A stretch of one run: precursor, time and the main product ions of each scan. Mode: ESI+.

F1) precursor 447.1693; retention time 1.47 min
m/z,Int.
98.976,0.03
165.035,0.03
177.008,0.02
223.044,0.04
259.010,0.14
267.163,1.00
271.208,0.03
285.174,0.62
303.186,0.10
327.185,0.48
327.229,0.03
335.046,0.03
345.194,0.19
345.218,0.04
387.211,0.08
387.241,0.13
391.103,0.09
447.169,0.69

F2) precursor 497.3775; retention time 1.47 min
m/z,Int.
86.098,0.03
125.000,0.06
184.073,1.00
185.076,0.38
479.333,0.10

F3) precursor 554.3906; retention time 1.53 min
m/z,Int.
184.073,0.23
478.329,0.05
496.339,1.00
554.392,0.10

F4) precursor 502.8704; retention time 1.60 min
m/z,Int.
104.107,0.09
131.016,0.09
147.078,0.06
161.019,0.07
291.236,0.04
313.263,0.08
313.277,0.08
359.206,0.26
399.262,0.03
443.270,1.00
485.345,0.44

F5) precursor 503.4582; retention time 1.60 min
m/z,Int.
104.106,0.08
119.090,0.03
161.019,0.11
251.099,0.03
359.210,0.08
360.217,0.04
399.246,0.08
400.255,0.25
443.262,0.06
443.270,0.10
443.286,0.02
444.282,1.00
486.349,0.38

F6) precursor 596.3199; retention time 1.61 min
m/z,Int.
104.109,0.06
184.074,0.27
185.079,0.03
431.764,0.04
431.785,0.02
432.202,0.02
433.189,0.05
477.220,0.06
478.266,0.12
479.266,0.02
483.757,0.02
496.339,0.07
497.340,0.21
498.366,0.04
534.289,0.38
535.301,0.03
536.292,0.05
552.283,0.03
552.304,0.05
578.359,0.03
579.165,0.02
596.311,1.00

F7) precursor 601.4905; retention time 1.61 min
m/z,Int.
89.061,0.16
133.086,0.31
134.090,0.07
177.111,0.14
178.115,0.06
221.136,0.05
309.187,0.03
341.304,0.20
371.232,0.04
372.229,0.06
415.253,0.60
416.258,1.00
583.323,0.07
584.451,0.26

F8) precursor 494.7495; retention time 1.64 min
m/z,Int.
104.107,0.29
124.997,0.06
166.059,0.05
184.073,1.00
185.076,0.10
421.266,0.07
431.181,0.44
464.265,0.08
476.316,0.15

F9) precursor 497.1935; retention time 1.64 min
m/z,Int.
60.083,0.03
86.098,0.08
87.101,0.03
104.108,0.34
105.111,0.14
125.000,0.12
166.062,0.04
184.073,1.00
185.076,0.55
258.110,0.06
259.112,0.03
313.273,0.05
314.277,0.15
420.258,0.06
478.327,0.03
479.331,0.90

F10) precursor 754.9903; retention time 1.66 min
m/z,Int.
104.107,0.09
184.072,0.08
459.247,0.19
478.329,0.10
496.340,0.77
497.345,0.03
518.320,0.94
754.990,1.00

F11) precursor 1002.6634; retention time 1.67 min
m/z,Int.
104.109,0.01
184.073,0.01
459.250,0.01
478.334,0.01
496.339,0.08
506.359,0.01
510.357,0.01
518.321,0.04
754.991,0.01
910.553,0.01
991.667,0.23
992.681,0.01
1002.658,1.00

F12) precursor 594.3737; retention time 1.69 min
m/z,Int.
86.097,0.01
104.107,0.09
124.998,0.01
162.946,0.04
180.957,0.01
184.073,0.45
236.982,0.01
295.195,0.01
419.187,0.07
431.185,0.06
437.197,0.01
449.198,0.03
475.211,0.05
478.260,0.14
482.735,0.04
496.341,0.03
534.286,0.20
535.230,0.01
552.293,0.01
592.391,0.01
592.447,0.01
594.372,1.00

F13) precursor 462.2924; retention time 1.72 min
m/z,Int.
223.051,0.02
223.064,0.02
271.205,0.04
279.109,0.04
290.284,0.16
308.292,0.14
333.069,0.07
335.177,0.05
343.193,0.13
344.197,0.02
389.127,0.11
427.300,0.09
429.092,0.03
429.330,0.03
434.162,0.04
444.290,0.14
445.101,0.03
445.119,0.03
445.192,0.41
445.218,0.04
450.000,0.02
462.298,1.00

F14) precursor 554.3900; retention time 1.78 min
m/z,Int.
104.108,0.03
184.074,0.13
478.333,0.07
496.340,1.00
554.397,0.12

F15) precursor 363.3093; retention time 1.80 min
m/z,Int.
59.064,0.09
89.059,0.24
122.061,0.09
133.081,0.05
133.088,0.09
149.020,0.07
151.089,0.10
169.096,0.05
172.988,0.08
183.038,0.05
184.993,0.05
195.124,1.00
200.976,0.06
207.027,0.09
213.021,0.09
225.020,0.16
251.045,0.13
297.121,0.07
303.217,0.51
303.244,0.17
321.226,0.07
327.224,0.11

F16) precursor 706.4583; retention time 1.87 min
m/z,Int.
184.074,0.16
402.228,0.01
425.761,0.01
463.312,0.01
507.323,0.01
523.340,0.01
523.354,0.02
541.328,0.01
554.339,0.05
560.305,0.01
566.336,0.01
586.273,0.01
587.301,0.01
645.390,0.01
646.266,0.02
646.330,0.01
646.356,0.01
646.417,0.12
647.347,0.04
648.420,0.02
688.461,0.01
706.459,1.00

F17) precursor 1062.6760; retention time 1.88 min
m/z,Int.
104.107,0.02
184.070,0.01
504.343,0.01
522.351,0.10
523.356,0.01
532.344,0.01
533.330,0.01
544.325,0.03
544.342,0.02
545.337,0.02
546.333,0.01
561.316,0.01
625.455,0.01
781.994,0.01
782.458,0.01
782.552,0.04
802.021,0.04
910.529,0.01
910.572,0.01
942.631,0.04
942.650,0.02
1062.679,1.00

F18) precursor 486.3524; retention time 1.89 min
m/z,Int.
104.106,0.04
119.082,0.02
184.077,0.03
187.035,0.01
305.245,0.02
425.273,0.02
427.277,0.52
486.356,1.00

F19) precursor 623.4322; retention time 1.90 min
m/z,Int.
184.073,0.32
185.076,0.08
343.195,1.00
361.204,0.04
522.356,0.09

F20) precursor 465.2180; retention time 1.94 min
m/z,Int.
119.086,0.14
131.084,0.04
149.048,0.04
167.066,0.03
197.071,0.06
213.056,0.04
220.125,0.34
222.140,0.06
223.147,0.10
225.066,0.11
235.147,1.00
236.157,0.04
237.162,0.28
259.013,0.07
281.108,0.14
299.119,0.15
313.126,0.06
319.193,0.04
331.148,0.69
345.190,0.05
447.336,0.03
465.217,0.36

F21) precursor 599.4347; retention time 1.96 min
m/z,Int.
104.112,0.03
219.173,0.03
319.194,1.00
337.205,0.22
364.177,0.03
435.168,0.04
459.257,0.03
470.224,0.06
470.246,0.03
510.356,0.03
511.353,0.07
512.365,0.16
526.289,0.19
529.323,0.06
539.236,0.02
581.369,0.05
582.358,0.03
599.430,0.61

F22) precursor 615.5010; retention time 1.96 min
m/z,Int.
89.061,0.14
90.064,0.03
133.086,0.33
134.089,0.08
177.112,0.16
178.114,0.07
221.138,0.05
327.200,0.04
371.229,0.05
372.231,0.05
415.255,0.73
416.257,1.00
598.460,0.17
613.499,0.03

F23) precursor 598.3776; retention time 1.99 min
m/z,Int.
104.108,0.05
184.073,0.20
185.075,0.04
415.313,0.02
435.246,0.03
473.253,0.02
493.345,0.02
493.364,0.02
504.337,0.02
510.355,0.29
511.358,1.00
549.316,0.02
563.372,0.05
580.389,0.04
598.385,0.88

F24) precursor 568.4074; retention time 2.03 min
m/z,Int.
104.108,0.03
184.072,0.13
492.342,0.07
510.355,1.00
568.406,0.11

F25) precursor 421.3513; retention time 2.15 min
m/z,Int.
89.061,0.16
98.975,0.07
133.090,0.14
133.103,0.06
151.100,0.12
177.103,0.06
184.074,0.07
214.958,0.09
239.151,1.00
257.002,0.09
275.014,0.13
331.148,0.09
386.313,0.13
386.348,0.03
403.309,0.06
421.347,0.77

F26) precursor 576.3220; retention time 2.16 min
m/z,Int.
88.113,0.27
119.086,0.08
133.065,0.02
184.073,0.01
243.099,0.01
263.128,0.04
307.114,0.01
397.198,0.05
411.182,0.02
412.176,0.01
433.156,0.01
531.272,0.24
574.489,0.01
576.323,1.00

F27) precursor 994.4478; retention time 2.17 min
m/z,Int.
321.028,0.03
377.093,0.18
433.155,1.00
464.318,0.03
489.216,0.91
506.243,0.34
865.302,0.25
921.362,0.12
977.425,0.28
994.450,0.41

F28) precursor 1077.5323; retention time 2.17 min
m/z,Int.
487.281,0.04
488.280,0.03
546.351,0.61
547.265,0.05
547.355,0.49
589.327,1.00
1077.543,0.03

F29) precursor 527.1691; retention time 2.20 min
m/z,Int.
86.099,0.03
125.000,0.07
127.008,0.02
184.074,1.00
185.077,0.50
186.078,0.67
187.082,0.14
223.049,0.04
272.213,0.03
327.202,0.04
328.202,0.05
336.179,0.03
398.062,0.03
454.124,0.12
471.110,0.14
471.317,0.02
508.364,0.03
509.369,0.11
510.189,0.80
510.411,0.04
524.367,0.07
527.171,0.91

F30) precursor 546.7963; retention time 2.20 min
m/z,Int.
86.097,0.03
146.982,0.23
341.306,0.43
487.279,1.00
488.285,0.03
546.797,0.05

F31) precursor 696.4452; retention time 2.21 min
m/z,Int.
184.073,0.23
185.077,0.02
240.102,0.02
506.300,0.01
513.327,0.01
513.808,0.02
524.365,0.01
541.612,0.02
543.347,0.47
637.340,0.01
643.464,0.04
660.423,0.44
660.463,0.02
661.431,0.21
661.479,0.02
678.438,0.05
678.467,0.02
679.335,0.04
679.413,0.02
679.450,0.01
686.301,0.04
696.453,1.00

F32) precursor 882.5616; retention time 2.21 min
m/z,Int.
184.074,0.04
195.124,0.29
377.326,0.49
394.353,1.00
524.375,0.03
531.276,0.10
532.270,0.02
533.280,0.08
549.310,0.03
550.299,0.03
617.372,0.02
625.303,0.03
625.382,0.02
626.329,0.02
822.534,0.04
822.566,0.07
823.423,0.04
846.558,0.03
864.515,0.02
864.563,0.04

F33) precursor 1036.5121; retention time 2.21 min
m/z,Int.
119.086,0.04
397.202,0.05
411.183,0.03
531.274,1.00
548.301,0.44
1036.505,0.31

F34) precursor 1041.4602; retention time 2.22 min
m/z,Int.
510.359,0.15
511.355,0.11
524.368,0.03
547.358,0.03
553.256,1.00
554.260,0.02
1041.465,0.45

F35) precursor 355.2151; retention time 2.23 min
m/z,Int.
295.195,1.00
313.205,0.43
331.212,0.02
355.220,0.13

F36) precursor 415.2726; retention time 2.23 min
m/z,Int.
295.195,1.00
313.205,0.39
331.218,0.04
355.215,0.16
373.226,0.06

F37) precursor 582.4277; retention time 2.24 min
m/z,Int.
184.073,0.37
506.359,0.04
524.371,1.00
582.423,0.12

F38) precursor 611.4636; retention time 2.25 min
m/z,Int.
184.073,0.36
295.195,0.59
313.206,0.24
355.213,0.06
506.363,0.03
524.371,1.00
551.433,0.78
566.365,0.03
569.446,0.12

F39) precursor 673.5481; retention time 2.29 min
m/z,Int.
89.061,0.13
133.086,0.30
134.090,0.07
177.112,0.18
178.115,0.06
184.073,0.25
185.078,0.05
221.138,0.07
415.248,0.05
416.257,0.06
459.281,0.65
460.284,1.00
490.357,0.10
545.350,0.06
553.441,0.09
614.347,0.12
656.501,0.18

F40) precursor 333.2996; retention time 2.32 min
m/z,Int.
57.075,0.04
86.099,0.07
89.059,0.07
89.065,0.17
133.091,0.26
143.088,0.11
149.028,0.05
150.062,0.05
151.006,0.05
151.098,1.00
162.944,0.23
164.941,0.07
184.076,0.31
186.116,0.10
192.011,0.10
210.005,0.08
240.098,0.06
242.165,0.12
312.204,0.07
315.245,0.09
316.255,0.26
324.234,0.20

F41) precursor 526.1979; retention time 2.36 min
m/z,Int.
86.098,0.05
104.108,0.27
105.111,0.10
106.113,0.02
125.000,0.06
184.074,1.00
185.077,0.48
186.078,0.32
258.110,0.02
259.114,0.02
341.306,0.02
342.309,0.03
343.312,0.06
449.292,0.03
506.358,0.03
507.363,0.05
508.366,0.68
524.692,0.06

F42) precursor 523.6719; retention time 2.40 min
m/z,Int.
86.098,0.04
104.108,0.23
125.000,0.07
166.062,0.02
184.073,1.00
258.110,0.03
341.305,0.08
447.286,0.03
506.360,0.48

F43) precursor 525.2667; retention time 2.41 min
m/z,Int.
60.083,0.03
86.098,0.07
87.101,0.02
104.108,0.28
105.111,0.14
125.000,0.12
166.063,0.04
184.073,0.80
185.076,0.47
258.111,0.07
259.113,0.03
341.305,0.05
342.309,0.16
448.291,0.07
506.360,0.03
507.364,1.00
523.694,0.14

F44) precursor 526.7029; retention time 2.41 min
m/z,Int.
60.083,0.02
86.098,0.06
87.101,0.03
104.108,0.31
105.111,0.13
106.113,0.03
125.000,0.08
166.063,0.02
184.074,1.00
185.077,0.50
186.078,0.35
341.306,0.02
342.309,0.03
343.312,0.07
449.293,0.04
506.360,0.03
508.367,0.75
524.687,0.08

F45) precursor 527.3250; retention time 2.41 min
m/z,Int.
86.098,0.06
104.108,0.30
105.111,0.16
106.114,0.05
124.999,0.06
184.073,1.00
185.076,0.58
186.078,0.69
187.081,0.15
344.313,0.06
450.299,0.05
507.362,0.07
509.367,0.97
524.369,0.10
525.689,0.06

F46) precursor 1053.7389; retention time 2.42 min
m/z,Int.
104.106,0.01
184.070,0.01
471.306,0.02
506.342,0.01
506.362,0.05
524.368,0.14
525.389,0.01
526.385,0.01
527.389,0.01
528.364,0.01
530.382,0.08
538.386,0.03
627.462,0.03
1044.311,0.01
1044.372,0.01
1047.729,0.26
1048.225,0.01
1050.352,0.02
1053.743,1.00

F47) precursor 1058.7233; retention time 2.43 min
m/z,Int.
487.277,0.01
506.357,0.01
524.370,0.10
525.373,0.01
538.382,0.01
546.352,0.05
797.043,0.01
1047.734,0.42
1048.725,0.02
1048.758,0.02
1055.318,0.01
1058.721,1.00

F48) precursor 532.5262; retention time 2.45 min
m/z,Int.
104.110,0.08
119.086,1.00
120.091,0.35
133.066,0.23
134.068,0.14
184.071,0.17
238.170,0.07
263.121,0.12
264.127,0.16
307.114,0.08
308.109,0.08
308.117,0.13
429.289,0.34
442.269,0.13
443.251,0.19
472.306,0.11
473.310,1.00
501.385,0.11
506.364,0.17
515.350,0.29
524.354,0.23
524.376,0.30

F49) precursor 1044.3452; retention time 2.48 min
m/z,Int.
184.073,0.07
520.337,0.25
524.346,0.28
524.375,1.00
525.375,0.94
546.354,0.11
562.327,0.45
563.309,0.65
805.536,0.23
983.590,0.68
1026.603,0.35

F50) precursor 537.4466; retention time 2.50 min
m/z,Int.
59.062,0.10
104.109,0.05
184.074,0.08
185.079,0.03
234.160,0.01
281.047,0.03
282.054,0.03
341.311,0.02
377.088,0.03
403.220,0.01
416.045,0.02
433.156,0.01
492.316,0.02
504.104,0.03
506.355,0.04
507.379,0.04
508.352,0.03
519.368,0.04
520.339,0.02
526.378,0.03
527.380,0.01
537.447,1.00

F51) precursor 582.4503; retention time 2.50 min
m/z,Int.
104.108,0.02
184.072,0.10
506.359,0.06
524.371,1.00

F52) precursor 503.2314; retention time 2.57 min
m/z,Int.
59.064,0.04
69.047,0.03
147.017,0.12
175.021,0.07
321.023,0.12
321.038,0.09
377.087,1.00
377.119,0.02
388.267,0.09
433.140,0.19
433.157,0.12
468.326,0.03
503.228,0.51

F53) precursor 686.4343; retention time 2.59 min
m/z,Int.
184.073,0.16
283.114,0.01
295.107,0.01
337.022,0.05
393.084,0.05
413.223,0.01
469.117,0.08
503.335,0.03
525.178,0.13
579.376,0.02
579.414,0.01
581.235,0.21
582.422,0.01
626.322,0.02
627.328,0.06
627.366,0.01
637.303,0.15
656.316,0.01
663.342,0.01
669.317,0.01
684.237,0.01
686.439,1.00

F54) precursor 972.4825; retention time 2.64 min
m/z,Int.
525.180,0.03
581.243,0.19
637.304,1.00
638.312,0.08
654.331,0.37
655.335,0.02
972.482,0.19

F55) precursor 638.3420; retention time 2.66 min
m/z,Int.
337.023,0.08
338.027,0.04
393.086,0.07
394.089,0.06
469.118,0.03
470.121,0.05
525.180,0.10
526.184,0.28
581.242,0.18
582.246,1.00
621.310,0.05

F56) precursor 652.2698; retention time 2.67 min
m/z,Int.
184.072,0.95
185.076,0.08
337.008,0.03
338.025,0.05
470.119,0.02
523.174,0.05
525.177,0.05
526.180,0.06
579.221,0.04
581.244,0.06
582.242,0.17
635.284,1.00
637.304,0.04
638.315,0.05
650.330,0.04

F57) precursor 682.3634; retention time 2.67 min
m/z,Int.
184.073,0.01
383.339,0.01
393.084,0.01
506.287,0.01
525.198,0.01
581.242,0.11
622.332,0.05
622.358,0.02
623.330,0.01
629.483,0.01
637.303,0.18
659.286,0.02
664.389,0.01
664.424,0.05
682.363,1.00

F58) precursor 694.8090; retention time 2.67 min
m/z,Int.
59.062,0.11
184.074,0.08
337.025,0.03
393.083,0.03
525.172,0.05
579.537,0.17
581.243,0.46
637.305,1.00
638.308,0.04
656.283,0.17
656.773,0.03
658.251,0.02
662.418,0.02
665.289,0.08
676.426,0.03
676.453,0.06
677.380,0.02
686.291,0.41
686.798,0.03
694.801,0.73

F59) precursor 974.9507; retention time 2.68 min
m/z,Int.
525.180,0.02
581.242,0.18
582.246,0.10
583.246,0.06
584.249,0.02
637.305,1.00
638.305,0.61
639.311,0.45
640.313,0.25
641.317,0.07
654.327,0.23
655.336,0.13
656.336,0.09
657.342,0.06
658.346,0.03
659.286,0.55
660.303,0.02
966.454,0.03
974.961,0.72

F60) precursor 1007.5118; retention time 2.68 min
m/z,Int.
88.113,0.04
336.320,0.03
354.339,0.06
525.178,0.03
581.245,0.13
637.305,1.00
638.297,0.04
638.321,0.03
654.333,0.26
659.297,0.05
724.412,0.72
725.408,0.03
737.293,0.02
947.499,0.04
947.524,0.07
990.604,0.02
1007.526,0.17

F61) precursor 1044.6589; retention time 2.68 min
m/z,Int.
195.121,0.21
391.286,0.03
391.343,0.52
408.368,1.00
581.247,0.03
637.308,0.39
654.335,0.17
974.437,0.04
974.934,0.21
975.426,0.06
975.449,0.03
975.926,0.05
984.520,0.13
984.556,0.03
1014.454,0.04
1044.661,0.10

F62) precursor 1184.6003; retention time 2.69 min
m/z,Int.
119.085,0.03
397.200,0.05
411.179,0.03
531.275,1.00
548.300,0.12
637.303,0.08
654.332,0.02
1184.600,0.46

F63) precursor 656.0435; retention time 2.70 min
m/z,Int.
394.090,0.02
526.182,0.07
527.186,0.08
581.242,0.04
582.246,0.22
583.249,0.36
637.302,0.04
638.308,0.29
639.310,1.00
640.315,0.03

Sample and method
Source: Rattus norvegicus
Material: plasma
Method: reversed phase LC-QTOF
Treatment: ad libitum feeding
Time: 52 weeks of diet
Genotype: low capacity runner
Feeding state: Fed
Title: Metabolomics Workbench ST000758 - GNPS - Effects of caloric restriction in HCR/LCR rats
